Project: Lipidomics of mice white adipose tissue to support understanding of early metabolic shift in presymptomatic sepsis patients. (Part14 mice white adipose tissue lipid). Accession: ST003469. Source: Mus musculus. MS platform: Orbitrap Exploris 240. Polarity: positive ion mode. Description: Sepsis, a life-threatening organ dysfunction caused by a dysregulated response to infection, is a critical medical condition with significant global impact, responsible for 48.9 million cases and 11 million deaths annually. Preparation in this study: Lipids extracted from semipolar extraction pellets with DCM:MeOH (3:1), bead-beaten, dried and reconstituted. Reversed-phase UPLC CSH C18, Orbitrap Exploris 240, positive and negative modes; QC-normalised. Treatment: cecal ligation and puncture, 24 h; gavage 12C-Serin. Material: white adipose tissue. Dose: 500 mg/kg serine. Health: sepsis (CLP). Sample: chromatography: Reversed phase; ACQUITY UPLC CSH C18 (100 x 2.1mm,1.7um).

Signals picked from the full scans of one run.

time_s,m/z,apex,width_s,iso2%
382,758.276,5.5e5,6,59
382,970.258,3.9e5,7,-
382,475.003,2.9e5,4,-
383,968.260,5.3e5,8,-
383,858.130,2.6e5,7,62
383,819.172,9.7e5,6,66
383,940.229,4.5e5,7,82
383,841.154,3.6e5,6,74
383,857.129,3.0e5,7,-
383,729.122,2.3e5,6,69
384,912.197,1.7e6,7,76
384,864.227,1.1e6,6,61
384,803.160,2.7e5,7,-
384,802.163,2.4e5,6,-
384,954.242,2.4e5,7,-
384,971.260,2.3e5,8,-
384,956.242,2.2e5,5,-
385,698.499,2.7e6,7,13
385,450.431,5.9e5,5,-
385,969.261,4.3e5,7,-
385,731.209,2.2e5,7,-
385,681.472,2.1e5,6,-
385,726.531,5.3e5,6,-
385,988.214,3.6e5,12,38
385,804.551,3.2e5,8,-
385,740.547,3.1e5,6,-
385,730.208,2.6e5,5,-
385,768.553,2.2e5,7,-
387,986.216,4.4e5,13,-
388,560.903,3.4e5,7,-
389,714.507,1.1e6,7,14
390,654.247,5.9e5,9,42
390,522.150,4.1e5,7,33
391,760.201,1.2e6,7,51
391,647.145,2.1e5,8,-
392,519.139,4.6e5,9,-
392,801.161,3.4e5,14,-
392,520.139,2.7e5,11,-
393,892.257,5.7e5,6,66
393,630.216,4.2e5,9,-
393,841.197,2.8e5,7,-
393,445.120,5.8e5,12,-
393,593.158,3.9e5,7,-
393,848.516,2.2e5,13,-
394,388.254,2.9e5,103,-
394,528.411,2.2e5,34,-
395,716.229,1.8e6,6,50
395,764.521,5.8e5,6,-
395,684.203,3.7e5,8,-
395,833.589,2.7e5,12,-
395,774.252,2.3e5,8,-
395,556.442,2.2e5,103,-
395,202.078,2.7e6,6,-
395,769.140,7.0e5,6,47
395,203.086,6.2e5,6,-
395,655.195,6.1e5,6,-
395,612.164,5.1e5,7,32
395,242.121,2.2e5,22,-
395,672.241,2.0e5,10,-
395,746.221,2.0e5,7,-
396,758.276,2.3e6,7,54
396,712.166,3.5e5,7,-
396,727.234,2.8e5,5,-
396,523.097,2.3e5,6,-
397,651.146,1.7e6,6,47
397,475.003,6.1e5,6,38
397,563.074,1.7e6,7,44
397,579.106,1.4e6,7,36
397,832.584,4.8e5,12,-
397,657.194,2.7e5,6,-
397,798.156,2.1e5,8,-
397,359.029,2.1e5,8,-
398,659.994,4.4e5,8,-
398,438.379,2.6e5,105,-
398,791.122,2.2e5,6,-
398,845.119,2.0e5,8,-
399,439.997,2.7e5,8,-
400,659.491,5.4e5,7,-
400,376.396,4.8e5,5,-
400,916.195,4.1e5,24,-
401,570.547,2.5e6,7,9
401,742.561,1.5e6,6,-
401,780.510,2.0e5,9,-
402,757.557,6.3e5,10,-
402,764.543,5.6e5,4,-
402,758.584,3.3e5,5,-
402,790.538,3.0e5,5,-
402,744.554,2.2e6,7,16
403,371.241,2.7e5,9,-
404,986.216,2.5e5,8,79
404,370.355,1.1e6,7,-
405,371.264,6.1e5,4,-
405,1001.269,5.5e5,7,51
405,764.522,4.2e5,5,-
405,908.313,2.1e5,18,36
406,1000.268,5.2e5,7,-
406,722.549,2.7e5,3,-
408,725.557,8.6e5,7,12
408,864.230,4.7e5,7,71
408,801.162,2.4e5,7,61
409,836.199,1.4e6,7,68
409,520.225,3.8e5,6,23
409,892.255,3.0e5,6,82
409,787.528,2.2e5,8,-
410,640.232,8.7e5,7,44
412,740.522,1.7e6,8,14
414,940.228,7.5e5,13,73
414,912.197,1.6e6,23,76
414,968.259,7.2e5,12,84
414,910.218,6.1e5,16,-
414,954.244,3.1e5,12,-
414,955.245,3.0e5,12,45
415,416.365,3.3e5,6,-
416,772.527,2.5e5,8,-
416,770.570,3.9e5,10,-
418,1164.138,2.5e5,7,-
419,706.539,1.3e6,9,10
420,760.200,5.9e5,7,60
420,604.494,2.1e5,7,-
422,986.216,5.6e5,13,86
422,1042.279,2.1e5,11,-
423,1000.269,2.8e5,9,94
424,1043.279,2.3e5,11,-
425,832.585,1.1e6,13,19
425,737.641,2.6e5,9,-
425,760.629,2.0e5,8,-
428,686.219,4.9e5,10,55
429,729.590,5.3e5,9,-
429,836.545,2.2e5,8,-
433,667.176,2.3e6,7,49
433,746.190,4.9e5,9,-
433,299.062,4.5e5,8,-
433,359.029,4.2e5,7,-
433,774.737,2.8e5,5,-
433,749.216,2.5e5,6,-
433,214.918,2.4e5,84,-
434,765.191,8.6e5,7,52
434,429.089,6.5e5,7,29
434,628.194,4.4e5,87,-
434,745.374,3.8e5,5,-
434,651.145,3.1e5,5,-
434,804.490,2.7e5,10,-
434,360.029,2.2e5,4,-
434,452.394,2.0e5,9,-
434,800.323,2.3e6,8,58
434,786.311,1.2e6,7,51
434,790.247,1.1e6,7,65
434,203.086,6.2e5,6,-
434,785.285,5.6e5,7,-
434,355.070,5.0e5,7,-
434,445.120,5.0e5,9,-
434,758.276,3.4e5,7,62
434,750.216,2.4e5,6,-
434,731.245,2.3e5,9,-
435,771.273,6.5e5,7,-
435,816.263,3.8e5,7,-
435,818.275,2.6e5,18,-
435,754.535,2.5e5,8,-
435,543.340,2.1e5,3,-
436,760.200,2.6e6,7,54
436,836.198,5.8e5,9,63
436,913.203,2.0e5,9,-
438,910.219,2.5e5,9,-
439,454.462,3.4e5,7,-
439,880.285,2.1e5,16,-
440,879.285,2.0e5,22,-
441,906.315,3.3e5,16,-
441,907.313,3.3e5,10,-
441,1002.269,2.9e5,9,-
442,1000.267,2.6e5,11,-
443,1001.269,2.6e5,9,-
443,658.541,2.0e5,7,-
444,635.465,3.9e5,6,-
444,651.438,2.6e5,6,-
444,630.509,6.7e5,7,12
444,862.288,4.7e5,7,73
445,804.551,1.1e6,8,-
445,866.523,3.0e5,7,-
445,786.504,2.3e5,7,-
448,748.527,4.7e5,9,13
449,722.512,2.4e5,9,-
450,575.407,2.2e5,8,-
451,554.478,4.5e5,8,-
451,559.433,3.3e5,9,-
451,865.651,2.1e5,8,-
452,659.528,3.0e5,7,-
454,885.258,5.9e5,8,12
454,913.199,3.0e5,8,-
454,868.242,2.5e5,8,-
455,686.219,1.1e6,9,-
455,788.233,6.2e5,8,-
455,789.234,5.9e5,6,32
455,821.185,4.8e5,7,-
455,752.558,2.2e5,10,-
455,892.541,2.2e5,35,-
455,702.493,2.0e5,7,-
455,857.185,2.7e6,7,-
455,817.193,2.5e6,7,61
455,873.160,2.4e6,8,83
455,858.185,2.4e6,7,43
455,836.199,2.3e6,7,66
455,878.242,5.7e5,8,-
455,893.256,4.8e5,8,-
455,841.153,2.8e5,6,58
456,790.538,2.0e6,11,14
456,705.591,1.6e6,9,13
456,879.243,6.1e5,8,-
456,912.200,3.7e5,8,-
456,914.196,2.6e5,7,-
456,834.220,2.1e5,9,-
457,864.230,7.7e5,8,79
457,688.217,6.0e5,8,23
457,892.258,2.9e5,6,-
457,822.174,2.3e5,8,-
457,609.593,4.9e5,7,-
457,604.493,2.4e5,8,-
458,518.493,8.9e5,8,-
458,558.486,4.8e5,8,-
459,536.504,1.2e6,8,-
459,830.567,3.0e5,14,-
461,863.287,2.9e5,8,-
461,986.219,2.7e5,9,70
461,832.495,2.6e5,9,-
461,274.274,2.1e5,103,-
461,802.246,4.0e5,8,-
461,792.245,2.8e5,7,-
461,630.509,2.6e5,8,-
461,878.520,2.2e5,8,-
462,819.281,2.5e6,7,-
462,796.525,1.9e6,7,-
462,834.599,6.4e5,9,-
462,398.762,5.2e5,8,-
462,791.579,4.8e5,7,-
462,803.248,4.3e5,8,-
462,834.295,3.9e5,8,-
462,759.222,3.8e5,6,-
462,918.547,2.8e5,8,-
462,915.537,2.6e5,5,-
462,718.529,2.4e5,6,-
462,202.078,2.6e6,10,-
462,797.161,2.3e6,7,69
462,910.511,4.7e5,8,-
462,777.541,4.2e5,7,-
462,817.622,4.1e5,5,-
462,686.182,3.9e5,7,-
462,831.659,3.6e5,6,-
462,849.544,2.7e5,5,-
462,811.539,2.4e5,7,-
463,781.187,2.1e6,7,61
463,842.522,1.0e6,8,18
463,769.557,3.2e5,5,-
463,725.164,3.0e5,6,-
463,865.529,2.9e5,8,-
463,985.529,2.7e5,7,-
463,712.205,2.4e5,6,-
463,711.204,2.3e5,7,-
464,820.278,2.0e6,8,24
464,832.295,6.1e5,9,-
464,203.086,5.7e5,12,-
464,790.248,4.7e5,7,-
464,862.288,4.5e5,8,-
464,942.527,4.1e5,7,-
464,791.248,3.6e5,8,-
464,816.621,3.4e5,7,-
464,838.511,3.3e5,6,-
464,864.285,2.4e5,8,-
464,848.543,4.8e5,7,-
464,914.530,4.6e5,7,-
464,917.544,4.3e5,8,-
464,798.530,4.2e5,6,-
464,758.222,3.8e5,7,-
464,371.240,2.3e5,25,-
464,907.514,2.2e5,7,-
464,668.175,2.0e5,5,-
465,399.264,3.0e5,7,-
465,781.054,2.7e5,7,-
466,350.254,2.0e5,12,-
467,690.507,3.9e5,11,-
468,222.112,2.4e5,39,-
470,906.312,2.7e5,10,-
472,580.494,7.2e5,11,-
472,585.449,4.0e5,14,-
472,742.283,3.5e5,8,-
472,687.219,3.1e5,11,-
472,743.283,3.0e5,7,-
472,601.421,3.0e5,14,-
472,869.541,2.0e5,11,-
473,728.266,2.3e6,7,53
473,784.509,3.4e5,8,-
473,727.245,2.1e5,8,-
474,717.589,3.1e5,9,-
474,721.163,2.1e5,8,-
474,445.367,3.1e5,12,-
474,856.228,3.0e5,9,-
475,806.567,1.4e6,13,-
475,593.158,4.0e5,7,41
475,868.539,3.6e5,12,-
476,852.230,1.7e6,7,67
476,880.261,1.3e6,7,68
476,468.336,5.6e5,9,10
476,940.227,3.6e5,7,74
476,489.431,2.8e5,8,-
476,566.457,2.7e5,7,-
476,836.197,2.1e5,9,-
476,640.587,2.0e5,10,-
476,452.363,1.2e6,9,8
476,908.293,9.1e5,7,61
476,912.198,5.5e5,8,78
476,894.277,5.0e5,8,70
476,968.257,2.9e5,6,77
476,873.161,2.9e5,8,70
476,857.184,2.5e5,7,66
476,820.586,2.0e5,8,-
477,488.434,5.1e5,8,-
477,915.194,2.4e5,8,-
478,784.621,7.4e5,5,-
478,834.600,6.8e5,9,18
478,807.570,6.7e5,13,-
478,762.504,3.2e5,10,-
478,822.540,2.9e5,10,31
481,411.770,2.2e5,13,-
482,720.554,9.2e5,6,-
482,300.145,4.3e5,107,-
482,1167.134,3.7e5,3,-
483,760.201,8.1e5,16,-
484,971.313,8.9e5,11,-
484,959.297,4.9e5,3,-
484,911.248,4.3e5,3,-
485,792.591,1.1e6,8,-
485,717.525,6.2e5,5,-
485,1164.136,5.6e5,5,-
485,951.281,2.2e6,9,-
485,816.214,1.9e6,10,-
485,1024.342,7.9e5,9,-
485,1222.199,7.3e5,6,-
485,301.058,6.2e5,5,-
486,299.062,2.8e6,8,-
486,371.101,1.8e6,7,-
486,909.247,9.3e5,7,-
486,430.089,8.0e5,9,-
486,357.067,7.6e5,8,-
486,231.564,7.3e5,6,-
486,1165.137,6.9e5,6,-
486,231.064,6.9e5,10,-
486,231.820,5.2e5,8,-
486,762.200,5.2e5,9,-
487,285.010,1.6e6,8,-
487,429.089,1.3e6,8,-
487,231.071,1.2e6,8,-
487,892.294,8.6e5,7,-
487,231.321,8.4e5,8,-
487,231.570,8.3e5,8,-
487,341.018,7.5e5,8,-
487,231.314,7.3e5,4,-
487,227.449,6.8e5,8,-
487,855.248,6.3e5,6,-
487,359.029,2.9e6,8,23
487,815.214,2.4e6,10,-
487,268.978,2.2e6,8,-
487,817.212,1.8e6,8,-
487,926.111,1.6e6,9,-
487,653.124,1.3e6,10,-
487,225.043,1.2e6,7,-
487,308.026,1.0e6,7,-
487,445.120,9.4e5,9,-
487,975.280,8.3e5,8,-
487,227.022,8.1e5,7,-
487,906.313,8.1e5,6,-
488,938.285,2.1e6,8,68
488,965.297,1.9e6,12,-
488,950.284,9.6e5,8,-
488,224.128,9.4e5,494,-
488,223.064,8.9e5,6,-
488,655.122,7.2e5,8,-
488,300.061,5.8e5,9,-
488,761.201,5.6e5,16,-
489,744.175,2.9e6,9,41
489,878.282,1.2e6,10,-
489,281.051,8.0e5,8,-
489,654.125,8.7e5,9,-
489,463.130,4.1e5,5,-
490,833.225,1.5e6,8,63
490,702.212,6.0e5,12,-
491,788.519,3.7e5,6,-
491,837.219,3.2e5,5,-
493,580.493,4.5e5,5,-
493,554.176,4.0e5,8,-
493,804.489,3.1e5,5,-
493,629.195,2.8e5,24,-
493,782.569,3.1e5,6,-
494,866.247,6.0e5,8,59
494,879.242,4.2e5,7,-
495,878.243,2.6e5,6,-
495,585.448,2.0e5,6,-
495,817.192,2.6e6,8,67
495,745.151,7.5e5,3,60
495,893.255,3.1e5,6,-
495,222.112,2.4e5,83,-
495,720.548,2.1e5,7,-
496,875.159,2.2e6,8,29
